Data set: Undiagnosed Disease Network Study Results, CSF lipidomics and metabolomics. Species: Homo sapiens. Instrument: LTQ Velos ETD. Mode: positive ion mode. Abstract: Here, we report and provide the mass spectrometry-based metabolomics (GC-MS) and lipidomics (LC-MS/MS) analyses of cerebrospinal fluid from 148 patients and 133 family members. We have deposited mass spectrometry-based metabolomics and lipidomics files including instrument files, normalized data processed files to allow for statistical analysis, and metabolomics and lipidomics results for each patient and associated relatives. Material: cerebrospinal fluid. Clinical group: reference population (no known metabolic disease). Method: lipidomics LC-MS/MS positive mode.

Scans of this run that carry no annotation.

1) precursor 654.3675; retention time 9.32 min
637.308 [9999] / 436.081 [1440] / 636.311 [1082] / 618.208 [756] / 598.213 [604] / 599.296 [593] / 568.959 [561] / 569.997 [438] / 596.233 [309] / 597.178 [240] / 572.876 [234] / 594.284 [230] / 645.665 [197] / 524.045 [193]

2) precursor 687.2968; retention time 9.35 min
631.236 [9999] / 575.173 [8432] / 387.149 [7182] / 331.087 [2673] / 198.992 [2245] / 687.298 [2221] / 519.111 [1688] / 239.047 [297] / 147.117 [215] / 245.094 [194] / 275.024 [193] / 189.164 [127] / 189.031 [122]

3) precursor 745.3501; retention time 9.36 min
702.575 [9999] / 689.336 [7221] / 727.367 [6933] / 728.528 [5229] / 685.301 [4548] / 660.309 [3764] / 701.292 [2883] / 686.441 [2737] / 736.864 [1916] / 709.277 [1455] / 659.491 [1319] / 687.269 [1295] / 631.069 [1023] / 602.347 [1002]

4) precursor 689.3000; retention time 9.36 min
633.234 [9999] / 577.171 [7724] / 389.146 [5947] / 689.297 [2429] / 632.238 [2320] / 333.083 [2073] / 576.176 [1843] / 200.989 [1611] / 388.152 [1393] / 521.108 [1299] / 387.149 [1080] / 198.992 [707] / 331.086 [471] / 332.090 [469]

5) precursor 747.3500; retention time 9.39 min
730.507 [9999] / 687.623 [5639] / 729.494 [5410] / 711.379 [3972] / 688.469 [3545] / 689.282 [2905] / 739.212 [2464] / 670.548 [1842] / 618.495 [1465] / 679.519 [1333] / 662.718 [1256] / 548.431 [1182] / 704.667 [1131] / 722.199 [1110]

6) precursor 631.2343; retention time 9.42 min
575.172 [9999] / 331.086 [9037] / 631.235 [2612] / 387.149 [2578] / 519.110 [2375] / 198.992 [1142] / 239.047 [436] / 275.024 [380] / 245.094 [215] / 189.031 [199] / 463.047 [126] / 147.117 [114]

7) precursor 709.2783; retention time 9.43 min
709.279 [9999] / 651.321 [2108] / 463.165 [107] / 659.288 [65]

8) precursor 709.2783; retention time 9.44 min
651.327 [9999] / 659.275 [1254] / 652.364 [638] / 678.329 [621] / 679.403 [463]

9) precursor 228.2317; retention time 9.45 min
211.241 [9999] / 210.208 [9685] / 175.160 [6498] / 116.157 [4788] / 192.164 [1681] / 144.105 [1563] / 142.137 [1373] / 69.103 [1265] / 199.094 [1263] / 169.095 [1216] / 130.118 [1164] / 57.976 [984] / 135.048 [839] / 70.921 [800]

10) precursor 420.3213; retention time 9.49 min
181.005 [9999] / 402.367 [4456] / 403.357 [3051] / 401.359 [2647] / 361.065 [2253] / 278.268 [1755] / 364.236 [1631] / 335.082 [1307] / 360.141 [1273] / 239.270 [1127] / 330.896 [1084] / 391.022 [951] / 385.175 [922] / 350.258 [907]

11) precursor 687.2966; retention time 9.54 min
631.235 [9999] / 575.172 [8197] / 387.149 [6835] / 331.086 [2505] / 687.297 [2165] / 198.992 [2137] / 519.110 [1562] / 239.047 [262] / 147.117 [202] / 275.024 [168] / 245.094 [148] / 189.164 [128] / 357.147 [125]

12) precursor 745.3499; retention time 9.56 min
727.558 [9999] / 660.255 [5585] / 728.569 [4760] / 685.478 [2024] / 687.169 [1431] / 659.557 [1143] / 726.493 [1025] / 702.167 [754] / 464.160 [732] / 709.523 [726] / 688.254 [709] / 661.196 [704] / 357.213 [638] / 708.405 [619]

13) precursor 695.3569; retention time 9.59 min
184.073 [9999] / 185.078 [790] / 669.329 [566] / 103.983 [563] / 433.102 [519] / 467.774 [514] / 180.819 [507] / 322.957 [499] / 100.921 [470]

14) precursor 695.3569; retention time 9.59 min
184.068 [9999] / 637.299 [9270] / 677.475 [7189] / 610.159 [7102] / 651.273 [5788] / 639.254 [5015] / 635.361 [4971] / 665.236 [3710] / 621.483 [3570] / 676.717 [3336] / 414.296 [3084] / 657.376 [2367] / 659.526 [2321] / 652.677 [2285]

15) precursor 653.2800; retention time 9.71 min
597.220 [9999] / 653.283 [7665] / 541.158 [3564] / 329.097 [933] / 409.064 [768] / 385.160 [393] / 369.183 [364] / 485.095 [158] / 99.026 [140] / 353.001 [107] / 447.170 [107]

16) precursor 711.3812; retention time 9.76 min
369.182 [9999] / 447.169 [3076] / 370.186 [1543] / 621.309 [569] / 448.172 [531] / 181.026 [505] / 653.337 [499] / 597.275 [279] / 622.315 [168] / 267.150 [143] / 654.342 [136]

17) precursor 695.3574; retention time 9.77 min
637.305 [9999] / 369.184 [2711] / 184.073 [2624] / 581.246 [2044] / 533.592 [1744] / 315.228 [1718] / 327.223 [1022] / 599.255 [1011] / 393.089 [975] / 676.385 [888] / 337.275 [713] / 179.225 [710] / 552.551 [666] / 95.039 [639]

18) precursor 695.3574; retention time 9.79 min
637.253 [9999] / 639.276 [2522] / 635.188 [1190] / 610.220 [1154] / 677.503 [989] / 636.164 [663] / 611.162 [523] / 369.317 [510] / 659.163 [490] / 638.046 [451] / 657.455 [425] / 613.332 [409] / 414.049 [369] / 652.412 [361]

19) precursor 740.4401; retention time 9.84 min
369.183 [9999] / 447.170 [3198] / 184.073 [1190] / 181.026 [729] / 621.310 [517] / 653.338 [467] / 597.275 [329] / 419.171 [168] / 448.192 [146] / 594.023 [144] / 495.443 [139] / 683.335 [136] / 556.962 [134] / 695.447 [133]

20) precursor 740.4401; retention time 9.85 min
653.249 [9999] / 369.137 [1198] / 447.104 [267] / 597.196 [156]

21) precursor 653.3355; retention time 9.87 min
369.190 [9999] / 597.242 [3205] / 447.172 [2619] / 621.327 [283] / 541.271 [151] / 369.985 [108] / 391.196 [107]

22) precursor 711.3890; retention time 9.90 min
369.182 [9999] / 447.169 [3025] / 621.309 [527] / 653.338 [467] / 181.026 [441] / 597.270 [327] / 267.148 [213] / 292.753 [134] / 183.947 [129] / 667.723 [125] / 524.867 [122] / 200.807 [119] / 201.792 [117] / 381.225 [117]

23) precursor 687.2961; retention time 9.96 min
631.235 [9999] / 575.173 [7812] / 387.149 [6684] / 687.298 [2335] / 331.086 [2258] / 198.992 [1936] / 519.110 [1500] / 239.047 [240] / 147.117 [190] / 275.024 [185] / 245.094 [170] / 189.164 [119] / 632.253 [111]

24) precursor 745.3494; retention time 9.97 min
631.234 [9999] / 687.297 [6786] / 575.173 [2776] / 387.148 [2407] / 555.720 [555] / 268.192 [554] / 426.342 [515] / 637.448 [500] / 382.472 [496] / 500.477 [471] / 99.037 [449] / 368.056 [439] / 389.774 [434] / 189.988 [429]

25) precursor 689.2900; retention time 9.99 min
633.234 [9999] / 577.171 [7558] / 389.146 [5644] / 632.238 [2529] / 689.297 [2403] / 333.083 [1947] / 576.176 [1931] / 200.989 [1606] / 388.152 [1549] / 521.108 [1311] / 387.149 [1167] / 198.992 [745] / 331.086 [542] / 575.174 [466]

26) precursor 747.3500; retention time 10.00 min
689.341 [9999] / 688.312 [4228] / 687.261 [1241] / 690.154 [243] / 729.693 [206] / 739.467 [137] / 657.369 [121]

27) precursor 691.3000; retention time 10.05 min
634.236 [9999] / 635.239 [8588] / 578.174 [8149] / 390.149 [5966] / 579.176 [5449] / 389.146 [4277] / 200.989 [3032] / 691.303 [2529] / 391.152 [2243] / 577.171 [2025] / 333.083 [1999] / 334.087 [1805] / 522.111 [1484] / 633.233 [1163]

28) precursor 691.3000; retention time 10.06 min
634.360 [9999] / 635.185 [3979] / 633.582 [2154] / 578.197 [497] / 579.193 [201] / 390.150 [188] / 389.171 [163] / 577.193 [143]

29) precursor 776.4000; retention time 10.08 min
689.330 [9999] / 688.320 [1606] / 716.289 [1214] / 759.624 [1028] / 687.355 [941] / 748.310 [372] / 643.729 [363] / 740.613 [281] / 570.007 [267] / 673.226 [252] / 591.284 [210] / 758.990 [190] / 720.391 [188] / 718.566 [174]

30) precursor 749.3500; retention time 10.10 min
690.328 [9999] / 689.361 [4743] / 691.343 [2442] / 688.682 [505] / 740.198 [252] / 730.765 [160] / 560.537 [124] / 561.324 [101]

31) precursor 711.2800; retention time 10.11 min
710.460 [9999] / 711.330 [9364]

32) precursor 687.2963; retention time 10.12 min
631.235 [9999] / 575.172 [7577] / 387.149 [6596] / 331.086 [2461] / 687.298 [2341] / 198.992 [1910] / 519.110 [1511] / 239.047 [217] / 147.117 [177] / 275.024 [173] / 245.094 [164] / 189.164 [121] / 189.031 [102]

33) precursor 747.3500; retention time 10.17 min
689.363 [9999] / 688.363 [3501] / 687.353 [1238] / 729.857 [335] / 547.400 [239] / 552.770 [178] / 739.241 [166] / 691.482 [165] / 563.569 [159] / 663.281 [154] / 730.709 [139] / 631.252 [134] / 697.620 [121] / 617.875 [118]

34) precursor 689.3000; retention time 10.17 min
633.234 [9999] / 577.171 [7499] / 389.146 [5878] / 689.296 [2483] / 333.083 [2051] / 632.238 [2003] / 576.175 [1819] / 200.989 [1706] / 521.107 [1423] / 388.152 [1338] / 387.149 [1028] / 198.992 [691] / 332.089 [448] / 331.086 [448]

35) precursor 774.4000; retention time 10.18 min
687.309 [9999] / 689.425 [1637] / 756.539 [1006] / 738.532 [876] / 757.603 [585] / 716.366 [584] / 731.551 [450] / 714.724 [407] / 691.804 [393] / 740.376 [377] / 713.974 [364] / 711.473 [362] / 697.568 [350] / 737.339 [300]

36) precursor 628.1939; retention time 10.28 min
611.448 [9999] / 543.043 [5283] / 610.381 [4814] / 415.300 [2902] / 568.205 [2745] / 570.506 [2348] / 371.156 [2012] / 568.917 [1840] / 609.576 [1639] / 383.359 [1606] / 551.797 [1560] / 445.195 [1503] / 223.039 [1373] / 507.997 [1299]

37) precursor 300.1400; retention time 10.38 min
283.268 [9999] / 282.157 [3596] / 241.110 [1455] / 264.052 [1397] / 240.061 [1282] / 243.005 [1150] / 262.756 [889] / 285.194 [878] / 215.093 [662] / 225.129 [597] / 106.091 [585] / 244.971 [547] / 223.172 [534] / 268.218 [508]

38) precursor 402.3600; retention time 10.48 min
402.357 [9999] / 174.149 [5571] / 269.247 [2820] / 156.138 [508] / 312.298 [387] / 384.347 [282] / 101.057 [190] / 283.263 [176] / 311.294 [116] / 103.061 [91] / 116.107 [59]

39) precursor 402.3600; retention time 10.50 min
269.265 [9999] / 174.156 [8144] / 384.333 [1743] / 312.326 [1422] / 283.270 [651] / 156.168 [629] / 313.321 [483] / 311.355 [452] / 385.384 [358] / 270.261 [298] / 175.083 [264] / 103.094 [243] / 101.089 [224] / 342.375 [183]

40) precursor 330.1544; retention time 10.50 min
330.155 [9999] / 186.058 [1667] / 145.104 [1020] / 258.098 [184] / 268.264 [71]

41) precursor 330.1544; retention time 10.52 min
312.327 [9999] / 270.218 [6012] / 313.179 [4036] / 186.035 [4002] / 207.095 [3578] / 271.126 [2361] / 238.184 [2342] / 311.319 [2077] / 288.030 [1836] / 274.324 [1683] / 272.101 [1079] / 294.272 [1078] / 130.145 [1015] / 237.219 [972]

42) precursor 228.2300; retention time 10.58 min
193.111 [9999] / 211.199 [8207] / 210.230 [3193] / 175.171 [3095] / 192.228 [554] / 164.209 [493] / 168.102 [403] / 169.221 [403] / 172.202 [373] / 170.162 [345] / 182.179 [321] / 185.138 [296] / 147.169 [257] / 133.171 [247]

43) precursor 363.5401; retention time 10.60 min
90.126 [9999] / 204.939 [3794] / 307.128 [3491] / 351.204 [2997] / 250.065 [2722] / 173.208 [2654] / 231.120 [2464] / 202.143 [2393] / 94.979 [2089]

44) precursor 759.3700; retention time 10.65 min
701.312 [9999] / 219.174 [6235] / 645.249 [3545] / 374.205 [2903] / 505.231 [2829] / 407.255 [2529] / 385.273 [1815] / 579.207 [1747] / 506.234 [1670] / 635.268 [1576] / 120.966 [1551] / 408.260 [1196] / 386.274 [1131] / 184.074 [1119]

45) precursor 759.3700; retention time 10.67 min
701.396 [9999] / 505.282 [2558] / 741.486 [1489] / 675.134 [1197] / 674.028 [967] / 702.416 [912] / 683.637 [841] / 691.466 [806] / 506.198 [805] / 703.487 [760] / 219.208 [659] / 700.105 [576] / 374.026 [565] / 742.472 [492]

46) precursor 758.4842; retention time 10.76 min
505.183 [9999] / 741.487 [6132] / 374.287 [2387] / 281.108 [2109] / 702.268 [2001] / 726.544 [1983] / 701.277 [1942] / 673.356 [1833] / 740.227 [1819] / 698.474 [1618] / 219.180 [1267] / 722.430 [1239] / 539.277 [1179] / 697.811 [997]

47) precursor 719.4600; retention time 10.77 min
191.143 [9999] / 192.146 [7577] / 607.237 [6069] / 184.073 [1971] / 193.150 [1610] / 663.299 [1432] / 135.080 [1390] / 254.248 [1054] / 551.174 [751] / 255.251 [746] / 136.084 [718] / 149.096 [559] / 163.148 [441] / 164.152 [264]

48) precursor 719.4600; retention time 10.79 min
702.383 [9999] / 646.305 [2229] / 701.772 [2059] / 663.227 [1203] / 645.431 [713] / 191.114 [434] / 192.088 [365] / 534.172 [364] / 700.556 [291] / 533.263 [250] / 590.207 [239] / 644.571 [170] / 589.106 [141] / 411.193 [122]

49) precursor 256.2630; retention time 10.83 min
238.188 [9999] / 239.098 [4328] / 88.100 [3924] / 196.120 [3628] / 214.248 [3543] / 196.929 [2040] / 111.142 [1905] / 215.032 [1894] / 116.120 [1586] / 181.153 [1469] / 220.007 [1299] / 69.027 [1137] / 172.130 [921] / 195.064 [902]

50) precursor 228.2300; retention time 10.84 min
193.176 [9999] / 211.089 [7773] / 175.100 [3506] / 210.147 [3298] / 170.092 [974] / 182.127 [930] / 168.195 [704] / 186.181 [591] / 116.099 [327] / 143.016 [303] / 168.817 [302] / 141.048 [298] / 119.110 [236] / 167.164 [226]

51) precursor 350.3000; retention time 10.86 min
171.118 [9999] / 218.121 [8761] / 143.142 [683] / 144.106 [639] / 115.131 [365] / 332.254 [281]

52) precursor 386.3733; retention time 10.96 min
368.091 [9999] / 369.152 [8858] / 326.234 [4569] / 331.218 [4237] / 345.234 [2835] / 341.187 [2348] / 330.308 [2248] / 358.259 [1908] / 349.982 [1862] / 317.357 [1640] / 287.225 [1517] / 327.300 [1488] / 351.333 [1371] / 314.316 [1333]

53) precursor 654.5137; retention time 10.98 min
637.487 [9999] / 311.278 [3217] / 636.245 [347] / 354.966 [229] / 598.450 [216] / 599.348 [167] / 443.338 [155] / 410.987 [143] / 376.399 [125]

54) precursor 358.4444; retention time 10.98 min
357.440 [9999] / 358.353 [490] / 358.149 [348] / 358.311 [344] / 358.330 [316] / 358.290 [299] / 358.188 [290] / 358.270 [289] / 358.369 [251] / 358.229 [236] / 358.249 [235] / 358.680 [222] / 358.659 [220] / 358.700 [193]

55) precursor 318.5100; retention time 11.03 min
111.141 [9999] / 95.131 [8959] / 160.171 [888] / 92.127 [584] / 197.778 [381]

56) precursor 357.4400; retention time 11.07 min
357.438 [9999] / 356.432 [1163] / 357.147 [593] / 356.351 [126] / 357.349 [83] / 357.308 [66] / 357.330 [58] / 357.655 [53] / 357.267 [53] / 357.676 [52]

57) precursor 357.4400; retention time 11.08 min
339.350 [9999] / 311.245 [9064] / 310.303 [7959] / 283.316 [3811] / 265.310 [3268] / 340.311 [2790]

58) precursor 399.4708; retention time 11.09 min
358.414 [9999] / 299.115 [6132] / 381.319 [1250] / 198.960 [1164] / 255.276 [858] / 353.404 [450] / 311.294 [408] / 382.328 [390] / 300.051 [323] / 339.128 [268] / 273.273 [195] / 115.064 [163] / 341.275 [156] / 269.305 [149]

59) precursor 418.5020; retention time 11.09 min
358.445 [9999] / 376.454 [1968] / 98.975 [1738] / 377.459 [1052] / 180.102 [426] / 120.081 [350]

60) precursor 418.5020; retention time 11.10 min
358.437 [9999] / 359.439 [2018] / 376.361 [734] / 377.443 [309] / 180.111 [174] / 400.409 [148]

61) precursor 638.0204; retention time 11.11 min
582.246 [9999] / 581.242 [8774] / 525.179 [3327] / 526.183 [2563] / 393.086 [1919] / 261.043 [1326] / 394.089 [1029] / 337.023 [973] / 279.057 [681] / 262.049 [438] / 395.987 [433] / 630.958 [389] / 582.789 [388] / 231.134 [386]

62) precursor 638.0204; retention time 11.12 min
581.217 [9999] / 582.207 [9027] / 526.151 [517] / 580.447 [472] / 629.632 [357] / 525.169 [352] / 619.275 [326] / 620.365 [316] / 601.719 [252] / 628.832 [200] / 556.371 [145] / 579.306 [142] / 621.313 [138] / 311.223 [128]

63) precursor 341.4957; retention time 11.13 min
323.168 [9999] / 74.099 [9753] / 338.396 [5896] / 281.234 [5438] / 285.345 [4138] / 324.387 [3540] / 299.294 [3333] / 267.289 [2219] / 257.048 [1469] / 284.202 [1330] / 326.047 [1240] / 321.370 [990] / 293.158 [937] / 271.305 [936]

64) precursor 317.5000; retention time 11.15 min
110.110 [9999] / 127.157 [7572] / 94.119 [4758] / 158.122 [3091] / 112.128 [2861] / 270.300 [2442] / 256.223 [2030] / 258.184 [1284] / 133.170 [1218] / 245.793 [1199] / 299.329 [1102] / 189.165 [1092]

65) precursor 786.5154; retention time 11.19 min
533.123 [9999] / 700.917 [4055] / 374.206 [2434] / 704.803 [2355] / 769.474 [1882] / 728.563 [1655] / 726.480 [1552] / 703.928 [1504] / 701.756 [1456] / 768.441 [1090] / 717.905 [1052] / 435.158 [932] / 730.284 [846] / 487.179 [720]

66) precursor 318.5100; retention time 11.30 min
95.131 [9999] / 191.187 [2912] / 79.105 [1567] / 108.117 [1362] / 231.181 [682] / 101.097 [643] / 123.104 [557] / 283.711 [426] / 144.099 [424] / 299.190 [400]

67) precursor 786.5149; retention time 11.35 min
730.385 [9999] / 311.294 [3722] / 252.194 [2128] / 352.085 [1824] / 108.067 [1770] / 350.175 [1717] / 120.987 [1575] / 331.284 [1523] / 343.982 [1497] / 209.833 [1489] / 92.128 [1421] / 468.464 [1400] / 733.569 [1371] / 540.523 [1369]

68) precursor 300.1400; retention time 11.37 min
282.218 [9999] / 255.231 [5000] / 242.179 [4398] / 200.249 [4232] / 168.086 [3060] / 175.143 [2795] / 281.108 [2745] / 164.008 [2342] / 264.334 [1707] / 112.153 [1704] / 199.121 [1627] / 246.264 [1558] / 268.288 [1555] / 139.096 [1519]

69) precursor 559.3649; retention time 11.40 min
503.326 [9999] / 541.436 [6938] / 542.436 [6106] / 540.736 [3880] / 501.255 [3382] / 241.026 [2595] / 405.173 [2515] / 348.125 [2171] / 461.552 [1808] / 329.334 [1572] / 447.211 [1509] / 474.178 [1302] / 523.063 [1249] / 550.362 [1209]

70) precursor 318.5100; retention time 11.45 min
111.133 [9999] / 127.146 [5146] / 143.146 [4409] / 223.257 [3322] / 254.770 [1416] / 126.159 [1113] / 272.189 [998] / 134.121 [997] / 315.700 [967] / 160.125 [947] / 122.155 [886] / 233.098 [582] / 257.999 [570] / 260.285 [551]

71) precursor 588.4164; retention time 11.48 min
530.096 [9999] / 571.482 [9258] / 570.578 [7634] / 503.441 [7066] / 501.258 [6775] / 569.555 [4748] / 502.653 [4703] / 553.393 [4084] / 552.441 [3817] / 528.199 [3698] / 546.465 [3345] / 506.193 [2787] / 315.316 [2480] / 545.692 [2429]

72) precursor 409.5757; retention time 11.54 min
109.108 [9999] / 391.468 [1362] / 108.137 [618] / 378.189 [594] / 110.048 [255]

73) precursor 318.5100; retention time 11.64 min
138.095 [9999] / 166.156 [8993] / 186.240 [5532] / 248.278 [5307] / 197.225 [5180] / 232.981 [5063] / 169.076 [5058] / 134.155 [4970] / 92.006 [4289]

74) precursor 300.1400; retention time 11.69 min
106.065 [9999]

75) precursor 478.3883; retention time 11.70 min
211.970 [9999] / 405.229 [8110] / 213.004 [6342] / 167.994 [5703] / 418.486 [4633] / 210.991 [2890] / 164.920 [2232] / 341.300 [1855] / 417.480 [1738] / 158.903 [1691] / 152.998 [1548] / 357.270 [1379] / 118.058 [1330] / 371.675 [1263]

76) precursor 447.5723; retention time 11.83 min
147.074 [9999] / 148.073 [2307] / 104.140 [987] / 105.105 [802] / 128.070 [675] / 129.162 [330] / 290.233 [269] / 430.805 [194] / 149.168 [178] / 130.038 [170] / 362.742 [136] / 289.189 [133] / 156.129 [129] / 307.318 [129]

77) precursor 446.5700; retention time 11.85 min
147.066 [9999] / 128.065 [1207] / 105.058 [569] / 364.426 [288] / 429.319 [266] / 428.455 [256] / 430.181 [204] / 361.018 [192] / 388.210 [166] / 391.187 [162] / 129.027 [118]

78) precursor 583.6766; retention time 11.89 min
525.625 [9999] / 219.141 [6033] / 523.351 [4454] / 565.317 [3851] / 524.594 [3086] / 493.528 [3083] / 566.475 [2933] / 551.710 [2627] / 498.799 [2507] / 547.373 [1829] / 527.251 [1784] / 501.353 [1465] / 470.762 [1427] / 497.800 [1217]

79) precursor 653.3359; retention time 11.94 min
653.338 [9999] / 597.275 [5756] / 283.110 [1166] / 541.212 [1130] / 367.204 [947] / 311.141 [917] / 337.193 [595] / 281.130 [510] / 598.280 [374] / 227.047 [316] / 447.170 [306] / 229.099 [288] / 313.120 [283] / 297.125 [251]

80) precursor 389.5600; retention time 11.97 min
89.096 [9999] / 90.054 [396] / 371.313 [179] / 372.275 [166] / 333.235 [127]

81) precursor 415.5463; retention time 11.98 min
115.007 [9999] / 115.988 [167] / 357.193 [103]

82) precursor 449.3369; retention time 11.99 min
431.242 [9999] / 393.100 [5672] / 389.143 [4045] / 432.818 [3018] / 363.689 [2569] / 307.852 [2388] / 290.100 [2346] / 291.305 [2255] / 391.208 [2230] / 413.112 [2208] / 121.026 [2131] / 392.143 [1938] / 289.213 [1813] / 420.964 [1718]

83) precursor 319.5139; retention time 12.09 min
301.232 [9999] / 123.068 [1750] / 95.053 [1506] / 137.178 [1384] / 81.038 [1265] / 151.197 [1257] / 109.098 [1070] / 135.138 [921] / 263.273 [862] / 235.238 [669] / 249.301 [640] / 302.093 [570] / 189.176 [504] / 179.115 [466]

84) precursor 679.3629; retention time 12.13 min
662.565 [9999] / 661.556 [7292] / 621.151 [4773] / 643.332 [4016] / 594.128 [2834] / 380.416 [1998] / 619.448 [1588] / 562.086 [1248] / 597.013 [977] / 329.396 [849] / 594.842 [801] / 581.331 [756] / 530.543 [751] / 429.512 [649]

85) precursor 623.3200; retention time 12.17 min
623.317 [9999] / 434.157 [1570] / 435.160 [1142] / 433.154 [695] / 147.117 [236] / 378.095 [187] / 244.997 [170] / 148.121 [138] / 377.091 [119] / 379.097 [98] / 296.113 [87] / 295.108 [80] / 239.046 [69] / 189.164 [69]

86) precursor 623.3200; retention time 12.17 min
567.184 [9999] / 434.124 [8165] / 435.104 [5466] / 433.151 [4268] / 566.227 [3490] / 511.157 [3401] / 510.159 [2649] / 378.059 [1111] / 336.120 [1019] / 377.022 [922] / 272.203 [797] / 454.108 [791] / 337.136 [785] / 352.159 [708]

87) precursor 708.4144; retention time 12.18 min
622.396 [9999] / 621.293 [8927] / 690.629 [2797] / 566.538 [2191] / 646.414 [1529] / 647.883 [1389] / 648.850 [1006] / 691.450 [914] / 697.279 [845] / 641.619 [836] / 666.553 [707] / 509.550 [682] / 462.303 [681] / 592.713 [670]

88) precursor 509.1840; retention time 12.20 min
453.091 [9999] / 223.060 [1299] / 279.095 [826] / 397.035 [469] / 297.111 [197] / 241.053 [133] / 460.052 [107]

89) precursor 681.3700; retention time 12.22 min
622.392 [9999] / 621.233 [1885] / 681.372 [1534] / 639.303 [1225] / 596.174 [262] / 673.025 [226] / 623.025 [181] / 411.119 [172] / 644.924 [162] / 445.018 [155] / 664.554 [148] / 663.467 [124] / 267.119 [113] / 262.318 [106]

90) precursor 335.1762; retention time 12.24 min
279.127 [9999] / 243.208 [4589] / 271.209 [4536] / 223.076 [2228] / 213.196 [826] / 215.208 [813] / 277.123 [761] / 281.222 [748] / 205.159 [531] / 305.180 [408] / 279.783 [345] / 193.126 [263] / 269.308 [256] / 249.262 [199]

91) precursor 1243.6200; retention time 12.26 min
622.325 [9999] / 623.328 [6118] / 621.343 [6000] / 510.251 [255] / 566.333 [215] / 509.226 [200] / 511.278 [160] / 565.273 [118] / 453.290 [113] / 433.162 [103]
